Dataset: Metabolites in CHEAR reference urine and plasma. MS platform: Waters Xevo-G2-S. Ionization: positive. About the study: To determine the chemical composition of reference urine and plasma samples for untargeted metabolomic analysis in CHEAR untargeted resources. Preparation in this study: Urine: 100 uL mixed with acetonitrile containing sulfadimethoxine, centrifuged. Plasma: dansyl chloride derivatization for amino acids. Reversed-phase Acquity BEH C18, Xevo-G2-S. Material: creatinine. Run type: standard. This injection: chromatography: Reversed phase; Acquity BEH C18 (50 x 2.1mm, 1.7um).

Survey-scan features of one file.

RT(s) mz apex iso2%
334 102.017 7.9e1 -
335 195.987 1.6e2 -
335 154.962 6.8e1 -
336 337.103 1.4e2 -
337 183.157 1.2e2 -
337 89.628 1.2e2 -
337 365.138 8.8e1 -
337 282.918 8.8e1 -
339 243.280 1.6e2 -
339 167.008 1.1e2 -
339 126.970 9.5e1 -
339 132.001 7.7e1 -
339 99.518 7.1e1 -
340 137.959 1.3e2 -
340 221.018 1.2e2 -
340 115.980 1.1e2 -
340 133.990 9.1e1 -
341 96.967 1.3e2 -
341 133.056 1.2e2 -
341 91.504 5.3e1 -
342 194.123 1.5e2 -
343 99.013 1.4e2 -
344 102.538 1.3e2 -
344 178.995 9.5e1 -
344 252.073 7.1e1 -
345 97.517 1.2e2 -
346 154.972 1.1e2 -
346 142.961 1.1e2 -
347 89.624 1.5e2 -
347 103.952 1.3e2 -
347 154.966 9.6e1 -
347 224.123 9.4e1 -
347 335.121 4.9e1 -
348 81.526 1.6e2 -
348 171.156 1.4e2 -
348 229.128 1.0e2 -
349 138.992 1.5e2 -
349 142.106 1.0e2 -
349 279.115 9.6e1 -
349 280.082 9.4e1 -
350 142.117 5.4e1 -
351 88.508 1.5e2 -
352 137.958 1.6e2 -
352 178.987 1.4e2 -
352 122.546 1.2e2 -
352 192.924 8.7e1 -
354 133.067 1.4e2 -
354 280.092 1.3e2 -
354 90.528 1.2e2 -
354 307.080 9.7e1 -
355 243.293 1.4e2 -
355 109.521 1.1e2 -
355 183.980 9.6e1 -
355 141.993 7.0e1 -
357 195.986 9.5e1 -
357 119.016 8.7e1 -
358 141.985 1.6e2 -
358 146.974 1.5e2 -
358 139.966 9.3e1 -
358 157.995 6.2e1 -
359 158.961 1.3e2 -
359 97.512 1.1e2 -
359 99.516 9.6e1 -
359 130.007 8.6e1 -
359 365.137 7.5e1 -
360 98.989 1.5e2 -
360 223.981 1.4e2 -
360 183.151 1.1e2 -
360 196.008 8.8e1 -
361 282.909 1.3e2 -
361 167.025 9.0e1 -
362 224.131 1.0e2 -
362 158.007 8.2e1 -
364 154.984 1.1e2 -
365 142.968 1.5e2 -
365 171.148 1.4e2 -
366 389.812 9.2e1 -
366 99.505 9.0e1 -
366 287.886 7.2e1 -
367 125.980 1.4e2 -
367 221.019 1.3e2 -
367 122.544 1.2e2 -
367 118.089 8.2e1 -
369 97.967 1.0e2 -
369 135.995 9.4e1 -
369 224.004 8.1e1 -
371 183.992 1.3e2 -
371 112.519 1.1e2 -
371 180.979 8.0e1 -
371 96.516 5.3e1 -
374 100.509 1.1e2 -
374 92.967 1.1e2 -
374 158.954 8.8e1 -
375 149.935 7.1e1 -
376 141.987 1.6e2 -
377 89.625 1.3e2 -
377 125.994 1.1e2 -
377 184.996 1.0e2 -
378 241.885 1.6e2 -
378 126.972 1.4e2 -
378 97.517 1.4e2 -
378 113.018 1.1e2 -
379 229.153 9.6e1 -
380 102.017 1.5e2 -
380 184.990 1.4e2 -
380 102.536 1.1e2 -
380 112.029 9.5e1 -
380 171.158 7.4e1 -
381 167.007 1.3e2 -
381 138.997 9.7e1 -
384 138.985 9.8e1 -
386 241.891 1.2e2 -
386 139.968 1.1e2 -
386 118.087 1.0e2 -
386 149.064 7.8e1 -
387 90.530 1.3e2 -
388 241.882 1.3e2 -
388 183.977 1.2e2 -
388 130.005 1.0e2 -
388 222.113 5.8e1 -
389 229.129 1.5e2 -
389 184.996 1.2e2 -
389 142.120 9.2e1 -
390 111.031 1.3e2 -
390 172.962 1.3e2 -
391 145.037 5.9e1 -
392 142.960 1.5e2 -
392 142.115 1.3e2 -
393 229.153 1.2e2 -
396 103.959 1.4e2 -
396 337.118 1.3e2 -
396 113.021 6.3e1 -
398 142.967 7.2e1 -
400 133.060 1.5e2 -
400 111.516 1.1e2 -
401 99.506 1.2e2 -
401 159.968 9.7e1 -
401 138.137 7.8e1 -
402 234.955 1.6e2 -
402 122.547 9.5e1 -
403 167.003 1.4e2 -
403 143.977 1.1e2 -
403 97.973 7.1e1 -
404 115.976 7.3e1 -
405 109.015 1.1e2 -
405 92.971 9.5e1 -
406 337.103 1.5e2 -
406 90.521 1.5e2 -
406 146.989 1.4e2 -
406 243.302 6.6e1 -
407 141.985 1.4e2 -
407 185.000 1.1e2 -
407 108.021 8.0e1 -
409 142.961 1.3e2 -
409 110.146 9.9e1 -
409 82.021 9.4e1 -
410 90.531 1.4e2 -
411 91.505 1.2e2 -
411 221.016 1.2e2 -
411 229.130 1.1e2 -
412 139.970 1.5e2 -
412 178.988 1.1e2 -
412 136.060 9.2e1 -
412 108.023 8.3e1 -
414 100.509 1.5e2 -
414 108.067 1.1e2 -
414 192.918 1.1e2 -
414 146.059 6.5e1 -
415 139.977 1.5e2 -
417 133.063 1.6e2 -
418 130.012 1.4e2 -
419 180.993 1.5e2 -
419 186.960 1.1e2 -
422 132.004 1.4e2 -
423 138.136 1.4e2 -
423 139.971 1.3e2 -
423 97.514 1.1e2 -
423 291.905 8.0e1 -
424 111.522 1.4e2 -
425 282.920 1.2e2 -
425 145.038 1.1e2 -
426 92.967 1.0e2 -
426 183.150 8.5e1 -
428 102.013 1.6e2 -
428 171.145 1.3e2 -
430 99.017 1.5e2 -
431 109.517 9.3e1 -
432 171.149 1.2e2 -
432 239.940 1.0e2 -
433 122.552 1.3e2 -
433 109.031 1.2e2 -
435 111.526 1.2e2 -
436 193.941 1.2e2 -
437 125.972 7.8e1 -
438 91.025 1.0e2 -
439 192.919 1.3e2 -
439 126.977 7.5e1 -
440 223.995 1.3e2 -
440 137.966 7.5e1 -
441 139.970 1.3e2 -
441 183.975 1.3e2 -
442 61.009 8.1e1 -
443 139.963 1.4e2 -
444 193.923 1.5e2 -
444 135.993 1.4e2 -
445 98.979 1.6e2 -
445 221.013 1.3e2 -
446 102.014 1.6e2 -
446 109.522 1.3e2 -
446 606.929 1.1e2 -
446 229.129 7.1e1 -
448 118.085 9.1e1 -
449 195.995 1.3e2 -
451 103.959 1.6e2 -
452 171.150 1.2e2 -
452 143.038 1.1e2 -
453 236.953 9.7e1 -
453 131.532 8.0e1 -
456 82.020 1.4e2 -
457 97.991 1.0e2 -
458 130.008 1.5e2 -
459 97.977 1.6e2 -
459 221.015 1.4e2 -
461 145.978 1.5e2 -
461 157.998 1.3e2 -
462 97.518 1.3e2 -
467 160.961 1.5e2 -
470 158.963 1.4e2 -
472 98.640 1.3e2 -
473 145.980 9.6e1 -
474 157.999 1.4e2 -
474 1123.026 1.4e2 -
474 1128.400 1.1e2 -
474 1122.952 1.0e2 -
475 103.958 1.5e2 -
475 145.964 1.1e2 -
475 82.024 1.0e2 -
476 110.001 1.2e2 -
477 165.991 1.2e2 -
480 97.514 1.6e2 -
